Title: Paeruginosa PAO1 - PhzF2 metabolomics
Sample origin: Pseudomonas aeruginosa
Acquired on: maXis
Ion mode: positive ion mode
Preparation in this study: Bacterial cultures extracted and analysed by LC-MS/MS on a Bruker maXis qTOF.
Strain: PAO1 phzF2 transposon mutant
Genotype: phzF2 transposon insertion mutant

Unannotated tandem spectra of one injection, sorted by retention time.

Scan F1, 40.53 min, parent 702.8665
158.965  0.193, 226.952  1.000, 227.953  0.040, 228.956  0.042, 294.940  0.196, 295.942  0.043, 362.925  0.232, 430.918  0.152

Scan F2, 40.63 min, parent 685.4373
50.075  0.063, 139.035  0.079, 179.142  0.060, 226.952  0.120, 273.169  0.060, 411.165  0.082, 481.265  0.060, 577.343  0.073, 683.458  0.044, 685.438  1.000

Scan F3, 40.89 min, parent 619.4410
122.016  0.034, 226.951  0.064, 273.155  0.036, 281.943  0.033, 329.257  0.040, 349.205  0.031, 395.262  0.038, 444.316  0.033, 481.150  0.029, 481.259  0.067, 554.867  0.033, 617.458  0.026, 619.439  1.000

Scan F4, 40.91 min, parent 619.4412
174.936  0.024, 200.955  0.024, 209.037  0.026, 226.951  0.074, 281.927  0.025, 349.206  0.053, 356.258  0.024, 389.323  0.024, 394.290  0.025, 481.257  0.021, 482.284  0.021, 486.089  0.024, 549.410  0.024, 617.410  0.026, 617.477  0.021, 619.440  1.000

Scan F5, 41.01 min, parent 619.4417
210.055  0.040, 214.152  0.045, 226.950  0.062, 261.108  0.047, 264.276  0.040, 313.269  0.081, 333.160  0.042, 379.204  0.049, 492.854  0.042, 561.456  0.045, 615.985  0.042, 617.430  0.028, 617.523  0.070, 619.440  1.000

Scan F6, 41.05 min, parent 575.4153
129.990  0.023, 226.958  0.021, 235.154  0.033, 242.932  0.026, 259.030  0.025, 267.134  0.022, 305.172  0.022, 371.174  0.022, 372.162  0.025, 394.328  0.029, 437.229  0.039, 557.416  0.025, 572.597  0.023, 573.368  0.015, 573.420  0.021, 575.417  1.000

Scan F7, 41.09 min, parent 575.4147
199.069  0.012, 225.125  0.014, 226.945  0.012, 323.075  0.014, 371.163  0.009, 437.238  0.024, 573.431  0.009, 573.581  0.011, 575.414  1.000

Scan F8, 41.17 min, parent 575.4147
119.045  0.017, 267.130  0.016, 407.288  0.018, 437.239  0.031, 438.244  0.011, 505.012  0.017, 509.262  0.021, 573.421  0.063, 573.511  0.012, 575.416  1.000

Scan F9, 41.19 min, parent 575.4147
181.093  0.032, 336.295  0.030, 377.296  0.025, 395.303  0.025, 409.144  0.025, 437.233  0.045, 440.365  0.031, 451.124  0.025, 526.332  0.027, 572.528  0.026, 573.412  0.036, 575.414  1.000

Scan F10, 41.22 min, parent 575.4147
220.131  0.044, 226.948  0.028, 343.126  0.042, 371.165  0.038, 383.247  0.038, 437.234  0.116, 438.236  0.038, 441.303  0.058, 573.407  0.114, 575.411  1.000

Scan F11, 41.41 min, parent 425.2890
137.131  0.049, 140.151  0.052, 149.044  0.045, 167.102  0.043, 225.159  0.041, 315.122  0.032, 423.226  0.034, 423.299  0.041, 425.288  1.000

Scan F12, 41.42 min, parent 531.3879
135.006  0.043, 158.963  0.135, 191.032  0.051, 226.950  0.092, 257.077  0.051, 293.157  0.041, 394.215  0.070, 439.279  0.049, 460.299  0.041, 467.412  0.041, 475.199  0.049, 513.423  0.045, 529.375  0.035, 531.387  1.000
